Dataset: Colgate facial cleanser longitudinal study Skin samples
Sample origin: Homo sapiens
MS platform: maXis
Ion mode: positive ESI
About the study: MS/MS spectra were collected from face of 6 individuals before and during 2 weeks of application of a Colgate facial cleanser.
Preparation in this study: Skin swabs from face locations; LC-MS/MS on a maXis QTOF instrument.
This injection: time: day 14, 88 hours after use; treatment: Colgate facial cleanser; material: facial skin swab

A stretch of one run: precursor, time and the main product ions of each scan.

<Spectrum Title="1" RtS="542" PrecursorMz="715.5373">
<mz_values>87.044 111.115 117.091 118.095 124.085 145.090 171.137 172.137 175.133 177.114 199.163 200.207 203.127 212.141 222.143 233.172 235.163 236.180 263.189 269.187 361.219 373.202 379.268 403.263 407.283 431.257 455.281 513.333 616.476 620.407 647.395 697.620 713.498 713.560 714.011 715.534</mz_values>
<intensity_values>0.119 0.039 0.080 0.032 0.028 0.027 0.056 0.031 0.035 0.044 0.028 0.023 0.060 0.031 0.034 0.025 0.045 0.027 0.021 0.024 0.044 0.041 0.026 0.033 0.025 0.026 0.027 0.029 0.033 0.022 0.027 0.025 0.023 0.030 0.033 1.000</intensity_values>
</Spectrum>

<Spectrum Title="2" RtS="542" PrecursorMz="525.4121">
<mz_values>180.108 183.140 184.136 190.160 191.128 217.176 221.141 225.159 227.206 233.232 234.162 236.237 237.241 250.267 251.169 254.248 268.130 268.250 282.273 308.265 326.267 352.996 367.785 478.476 490.473 491.466 505.472 508.422 508.464 509.343 509.457 509.547 520.735 523.585 525.409</mz_values>
<intensity_values>0.038 0.059 0.042 0.043 0.063 0.039 0.048 0.014 0.045 0.054 0.045 0.035 0.042 0.046 0.059 0.109 0.035 0.064 0.046 0.047 0.033 0.017 0.030 0.089 0.030 0.055 0.020 0.037 0.098 0.034 0.093 0.017 0.029 0.023 1.000</intensity_values>
</Spectrum>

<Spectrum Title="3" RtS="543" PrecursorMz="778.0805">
<mz_values>87.042 97.065 101.098 117.089 133.088 157.126 175.135 184.078 203.122 227.199 233.180 246.923 261.170 269.255 284.000 291.218 292.234 297.925 317.933 319.214 330.967 335.948 337.211 337.940 359.275 360.931 390.276 561.981 679.446 693.991 694.984 735.549 736.036 737.032 766.470 778.086</mz_values>
<intensity_values>0.279 0.054 0.050 0.107 0.061 0.056 0.048 0.114 0.114 0.097 0.145 0.070 0.063 0.073 0.070 0.079 0.046 0.046 0.107 0.067 0.068 0.048 0.050 0.055 0.058 0.064 0.072 0.098 0.045 1.000 0.111 0.049 0.364 0.113 0.051 0.575</intensity_values>
</Spectrum>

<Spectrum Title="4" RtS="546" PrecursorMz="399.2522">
<mz_values>101.099 199.072 200.068 205.125 237.096 267.122 295.190 299.165 300.158 310.305 320.266 341.172 378.012 397.302 399.256</mz_values>
<intensity_values>0.624 0.326 0.182 0.269 0.211 0.149 0.248 1.000 0.141 0.165 0.231 0.190 0.112 0.264 0.624</intensity_values>
</Spectrum>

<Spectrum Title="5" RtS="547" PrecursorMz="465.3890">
<mz_values>125.136 137.098 171.143 187.162 201.147 203.181 207.092 226.044 233.072 235.137 263.127 299.056 300.066 303.053 420.198 421.354 431.275 450.367 465.387</mz_values>
<intensity_values>0.250 0.425 0.485 0.105 0.315 0.295 0.265 0.235 0.140 0.075 0.245 0.285 0.370 0.175 0.205 0.180 0.180 0.055 1.000</intensity_values>
</Spectrum>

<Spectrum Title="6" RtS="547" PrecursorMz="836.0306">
<mz_values>81.030 89.062 115.113 117.091 119.104 145.124 159.135 171.140 173.159 175.133 176.153 193.154 213.185 225.172 228.912 233.182 255.127 255.161 255.228 255.247 265.172 273.202 278.237 283.265 284.270 291.220 302.720 344.729 439.329 524.985 541.439 543.967 621.464 676.024 797.584 808.025</mz_values>
<intensity_values>0.183 0.230 0.156 1.000 0.133 0.102 0.104 0.212 0.109 0.621 0.115 0.160 0.107 0.182 0.125 0.544 0.125 0.135 0.151 0.138 0.167 0.135 0.112 0.370 0.115 0.170 0.100 0.107 0.105 0.143 0.100 0.131 0.177 0.133 0.147 0.376</intensity_values>
</Spectrum>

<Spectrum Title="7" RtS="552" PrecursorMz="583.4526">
<mz_values>100.120 125.092 135.113 141.166 163.113 171.138 173.116 174.962 177.107 233.178 255.152 300.163 329.266 378.196 379.039 393.426 463.352 481.248 513.994 524.437 531.164 547.475 562.497 563.456 563.516 565.463 568.362 580.522 581.561 583.451</mz_values>
<intensity_values>0.086 0.153 0.176 0.174 0.162 0.190 0.102 0.039 0.044 0.162 0.086 0.148 0.153 0.165 0.051 0.135 0.102 0.123 0.067 0.067 0.042 0.088 0.144 0.081 0.084 0.104 0.186 0.060 0.046 1.000</intensity_values>
</Spectrum>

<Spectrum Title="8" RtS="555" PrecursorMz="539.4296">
<mz_values>133.089 149.092 163.147 172.142 200.176 203.126 233.167 237.022 263.124 281.288 282.280 311.384 328.194 368.266 437.226 443.302 477.276 479.472 501.342 506.493 522.477 524.494 536.572 537.347 537.455 537.510</mz_values>
<intensity_values>0.207 0.479 0.471 0.443 0.286 0.700 0.279 0.364 0.079 0.407 1.000 0.136 0.329 0.393 0.171 0.457 0.429 0.322 0.357 0.314 0.450 0.236 0.271 0.243 0.314 0.236</intensity_values>
</Spectrum>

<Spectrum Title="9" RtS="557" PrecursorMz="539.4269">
<mz_values>117.092 121.097 124.090 139.115 159.085 169.084 175.133 177.112 194.172 203.121 214.142 224.059 238.254 241.092 250.252 250.984 261.166 268.262 278.286 282.281 291.196 310.311 328.208 382.314 383.313 417.368 451.259 457.352 487.460 489.808 522.481 536.575 537.266 537.535 537.573 539.432</mz_values>
<intensity_values>0.188 0.150 0.202 0.144 0.161 0.180 0.294 0.183 0.101 0.180 0.101 0.114 0.117 0.114 1.000 0.109 0.125 0.218 0.210 0.330 0.101 0.117 0.087 0.131 0.180 0.123 0.114 0.093 0.090 0.123 0.523 0.095 0.114 0.090 0.131 0.469</intensity_values>
</Spectrum>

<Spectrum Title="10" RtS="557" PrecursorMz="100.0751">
<mz_values>98.949 100.075 100.497</mz_values>
<intensity_values>0.157 1.000 0.048</intensity_values>
</Spectrum>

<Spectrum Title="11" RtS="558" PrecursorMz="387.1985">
<mz_values>101.061 165.134 223.059 247.170 259.213 273.031 281.257 299.055 299.146 309.240 326.999 329.000 341.176 343.195 385.278 387.198</mz_values>
<intensity_values>0.166 0.130 0.123 0.095 0.104 0.067 0.071 0.076 0.093 0.043 0.104 0.130 0.102 0.175 0.117 1.000</intensity_values>
</Spectrum>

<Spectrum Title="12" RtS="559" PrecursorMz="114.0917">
<mz_values>94.069 114.091</mz_values>
<intensity_values>0.098 1.000</intensity_values>
</Spectrum>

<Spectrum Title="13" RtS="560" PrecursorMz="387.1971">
<mz_values>115.079 157.078 223.061 279.235 295.172 297.079 329.162 339.329 368.298 385.296 387.196</mz_values>
<intensity_values>0.122 0.067 0.074 0.092 0.157 0.077 0.084 0.047 0.107 0.082 1.000</intensity_values>
</Spectrum>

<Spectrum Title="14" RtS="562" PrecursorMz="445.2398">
<mz_values>113.059 147.066 155.110 160.126 167.036 169.065 311.161 357.181 369.180 394.921 397.333 399.225 403.158 443.333 445.240</mz_values>
<intensity_values>0.261 0.153 0.182 0.188 0.255 0.236 0.099 0.099 0.153 0.089 0.057 0.137 0.045 0.439 1.000</intensity_values>
</Spectrum>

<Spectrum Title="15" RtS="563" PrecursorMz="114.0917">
<mz_values>91.962 114.091</mz_values>
<intensity_values>0.097 1.000</intensity_values>
</Spectrum>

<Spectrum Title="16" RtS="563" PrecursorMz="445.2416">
<mz_values>97.066 109.095 121.103 137.056 145.108 153.061 175.108 186.142 193.129 249.159 307.188 399.242 443.231 443.338 445.240</mz_values>
<intensity_values>0.111 0.133 0.098 0.116 0.127 0.144 0.109 0.083 0.159 0.103 0.081 0.109 0.081 0.378 1.000</intensity_values>
</Spectrum>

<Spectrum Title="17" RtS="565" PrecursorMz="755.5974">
<mz_values>115.071 117.096 157.122 167.082 175.126 199.087 216.174 217.145 227.205 233.166 241.098 270.243 283.245 284.253 305.221 313.189 329.146 332.214 337.093 349.291 350.261 371.243 373.225 389.249 489.167 489.382 595.347 598.419 695.340 703.359 711.322 711.361 711.925 712.353 712.945 719.366</mz_values>
<intensity_values>0.330 0.879 0.330 0.324 0.434 0.258 0.269 0.418 0.445 0.813 0.291 0.418 1.000 0.440 0.335 0.258 0.220 0.253 0.297 0.308 0.396 0.214 0.330 0.352 0.330 0.346 0.209 0.203 0.247 0.286 0.264 0.511 0.258 0.467 0.209 0.368</intensity_values>
</Spectrum>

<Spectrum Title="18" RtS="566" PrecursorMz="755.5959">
<mz_values>87.048 117.092 123.083 141.171 157.123 175.136 215.184 231.152 232.166 233.183 257.248 263.231 267.226 269.241 283.264 284.267 297.103 347.935 349.256 355.213 371.232 389.238 411.361 423.297 425.255 433.241 443.283 453.312 527.385 532.509 591.447 679.470 711.357 712.365 751.662 755.600</mz_values>
<intensity_values>0.048 0.054 0.039 0.042 0.066 0.034 0.037 0.037 0.036 0.037 0.042 0.021 0.027 0.033 0.046 0.047 0.040 0.037 0.027 0.021 0.028 0.025 0.039 0.023 0.028 0.020 0.047 0.021 0.022 0.019 0.031 0.027 0.037 0.026 0.022 1.000</intensity_values>
</Spectrum>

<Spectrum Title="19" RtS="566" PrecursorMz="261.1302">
<mz_values>149.132 162.065 196.045 209.757 242.121</mz_values>
<intensity_values>0.340 0.755 0.359 0.340 1.000</intensity_values>
</Spectrum>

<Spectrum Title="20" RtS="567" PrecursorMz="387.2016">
<mz_values>153.087 162.133 191.181 235.204 251.112 304.313 385.135 385.265 385.291</mz_values>
<intensity_values>0.418 0.242 0.388 0.279 0.412 0.158 0.297 1.000 0.831</intensity_values>
</Spectrum>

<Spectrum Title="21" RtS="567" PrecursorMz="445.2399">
<mz_values>117.058 117.092 145.123 151.097 185.114 199.170 359.027 360.175 362.196 382.320 384.258 385.223 399.231 407.340 431.075 443.275 443.334 445.245</mz_values>
<intensity_values>0.230 0.227 0.276 0.127 0.245 0.061 0.103 0.148 0.249 0.076 0.146 0.155 0.161 0.067 0.082 0.215 0.679 1.000</intensity_values>
</Spectrum>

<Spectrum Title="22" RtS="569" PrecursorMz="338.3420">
<mz_values>124.937 128.102 137.130 155.110 179.101 227.154 279.147 302.264 321.311 338.346</mz_values>
<intensity_values>0.028 0.116 0.104 0.167 0.102 0.096 0.153 0.141 0.100 1.000</intensity_values>
</Spectrum>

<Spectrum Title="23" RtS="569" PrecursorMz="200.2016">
<mz_values>182.120 200.201</mz_values>
<intensity_values>0.240 1.000</intensity_values>
</Spectrum>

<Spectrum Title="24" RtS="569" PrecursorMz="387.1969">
<mz_values>99.044 120.095 157.086 216.916 262.886 297.080 327.001 339.350 385.249 385.291 387.195</mz_values>
<intensity_values>0.115 0.129 0.109 0.127 0.040 0.065 0.090 0.071 0.215 0.171 1.000</intensity_values>
</Spectrum>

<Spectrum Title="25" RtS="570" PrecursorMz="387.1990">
<mz_values>123.040 123.085 137.095 157.105 163.151 167.108 181.085 201.107 219.172 295.150 341.197 351.262 367.110 371.072 371.147 385.257 385.296 385.324 387.197</mz_values>
<intensity_values>0.255 0.238 0.182 0.271 0.146 0.261 0.265 0.192 0.109 0.166 0.248 0.202 0.162 0.176 0.122 0.202 0.513 0.301 1.000</intensity_values>
</Spectrum>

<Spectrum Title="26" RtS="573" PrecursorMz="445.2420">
<mz_values>99.121 141.835 191.092 227.108 290.163 300.192 341.243 359.018 360.028 369.153 371.222 399.231 400.253 411.233 443.149 443.291 443.332 445.247</mz_values>
<intensity_values>0.167 0.048 0.180 0.077 0.149 0.106 0.106 0.151 0.072 0.106 0.143 0.127 0.098 0.082 0.154 0.088 0.586 1.000</intensity_values>
</Spectrum>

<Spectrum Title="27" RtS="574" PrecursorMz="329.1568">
<mz_values>160.115 174.993 233.199 275.209 283.148 295.221 327.169 327.246 329.153</mz_values>
<intensity_values>0.218 0.164 0.120 0.115 0.144 0.059 0.172 0.120 1.000</intensity_values>
</Spectrum>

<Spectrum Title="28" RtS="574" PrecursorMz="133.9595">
<mz_values>123.965</mz_values>
<intensity_values>1.000</intensity_values>
</Spectrum>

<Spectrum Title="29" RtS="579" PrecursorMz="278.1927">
<mz_values>166.081 179.080 192.086 192.113 201.043 224.011 233.131 233.162 235.138 254.061 259.136 261.166 261.219</mz_values>
<intensity_values>0.738 0.754 1.000 0.185 0.769 0.400 0.738 0.185 0.692 0.908 0.600 0.754 0.677</intensity_values>
</Spectrum>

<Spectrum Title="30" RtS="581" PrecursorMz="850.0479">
<mz_values>115.110 173.155 175.129 175.987 191.143 197.117 208.968 215.167 221.954 233.175 243.933 256.956 290.771 298.919 309.966 388.178 407.293 409.954 445.120 452.953 471.961 472.936 524.003 543.959 544.953 563.970 573.376 636.007 655.988 665.367 675.980 676.985 807.999 808.997 846.549 850.046</mz_values>
<intensity_values>0.048 0.034 0.043 0.051 0.040 0.029 0.038 0.034 0.025 0.032 0.047 0.027 0.027 0.027 0.026 0.028 0.029 0.040 0.025 0.027 0.029 0.025 0.028 0.055 0.028 0.065 0.026 0.025 0.042 0.027 0.156 0.038 1.000 0.183 0.026 0.322</intensity_values>
</Spectrum>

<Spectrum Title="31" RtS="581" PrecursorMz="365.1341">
<mz_values>99.083 235.086 306.218 323.160 340.996 346.205 363.356 365.131</mz_values>
<intensity_values>0.156 0.094 0.142 0.133 0.094 0.139 0.059 1.000</intensity_values>
</Spectrum>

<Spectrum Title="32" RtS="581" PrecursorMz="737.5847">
<mz_values>99.120 102.101 113.128 117.090 173.152 177.106 203.175 223.057 229.124 233.156 233.184 255.225 255.271 256.276 277.288 291.211 309.275 310.097 313.312 316.180 321.273 371.357 375.151 395.236 421.234 423.350 430.395 437.193 466.263 511.215 631.405 679.487 681.483 725.918 735.452 737.593</mz_values>
<intensity_values>0.065 0.051 0.048 0.034 0.086 0.036 0.025 0.050 0.029 0.026 0.030 0.039 0.037 0.052 0.034 0.043 0.047 0.041 0.109 0.030 0.031 0.043 0.032 0.029 0.023 0.022 0.046 0.054 0.022 0.025 0.063 0.035 0.030 0.027 0.175 1.000</intensity_values>
</Spectrum>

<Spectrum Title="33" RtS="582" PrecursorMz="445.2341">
<mz_values>114.100 127.149 153.093 175.142 182.123 223.058 225.045 315.198 341.199 359.039 399.233 443.331</mz_values>
<intensity_values>0.124 0.613 0.226 0.452 0.526 0.467 0.234 0.234 0.336 0.270 0.474 1.000</intensity_values>
</Spectrum>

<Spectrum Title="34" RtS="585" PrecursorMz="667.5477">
<mz_values>98.983 123.077 133.082 157.106 175.132 214.255 221.097 227.200 230.118 242.213 263.243 273.189 283.256 296.287 297.296 301.251 337.110 349.181 350.190 350.265 353.160 387.154 394.311 451.367 487.242 496.269 497.270 581.986 603.409 617.507 646.574 650.465 651.519 665.538 665.583 667.543</mz_values>
<intensity_values>0.026 0.034 0.026 0.026 0.028 0.046 0.037 0.028 0.018 0.027 0.029 0.045 0.033 0.016 0.031 0.021 0.026 0.019 0.025 0.033 0.017 0.035 0.027 0.023 0.024 0.021 0.017 0.023 0.010 0.021 0.015 0.019 0.015 0.019 0.060 1.000</intensity_values>
</Spectrum>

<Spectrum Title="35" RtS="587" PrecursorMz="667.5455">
<mz_values>123.117 159.139 169.093 236.238 255.115 279.114 280.254 286.261 312.282 321.168 323.218 331.259 355.061 385.216 401.313 428.231 442.166 476.261 505.091 592.855 608.397 629.267 649.562 664.601 665.343 667.541</mz_values>
<intensity_values>0.064 0.032 0.039 0.024 0.046 0.029 0.035 0.023 0.031 0.032 0.036 0.028 0.027 0.008 0.022 0.036 0.009 0.012 0.026 0.033 0.012 0.018 0.020 0.048 0.030 1.000</intensity_values>
</Spectrum>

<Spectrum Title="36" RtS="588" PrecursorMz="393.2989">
<mz_values>161.128 163.118 167.035 195.100 211.125 249.104 328.912 333.300 351.073 377.324 391.150 391.355 393.296</mz_values>
<intensity_values>0.108 0.132 0.094 0.043 0.100 0.047 0.092 0.140 0.141 0.151 0.090 0.094 1.000</intensity_values>
</Spectrum>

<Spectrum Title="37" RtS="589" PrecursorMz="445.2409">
<mz_values>205.199 229.210 279.153 341.196 353.222 403.203 407.439 425.449 443.288 443.343 445.247</mz_values>
<intensity_values>0.196 0.088 0.129 0.219 0.231 0.164 0.225 0.076 0.158 0.237 1.000</intensity_values>
</Spectrum>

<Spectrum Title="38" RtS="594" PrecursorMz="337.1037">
<mz_values>113.067 217.951 230.075 236.240 267.126 279.074 279.264 301.172 303.108 303.299 335.165 335.219 337.104</mz_values>
<intensity_values>0.038 0.049 0.042 0.061 0.062 0.039 0.014 0.061 0.010 0.044 0.072 0.037 1.000</intensity_values>
</Spectrum>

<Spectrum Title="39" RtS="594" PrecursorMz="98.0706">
<mz_values>98.072 98.287</mz_values>
<intensity_values>1.000 0.055</intensity_values>
</Spectrum>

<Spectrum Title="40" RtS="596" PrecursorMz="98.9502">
<mz_values>80.940 98.951</mz_values>
<intensity_values>0.585 1.000</intensity_values>
</Spectrum>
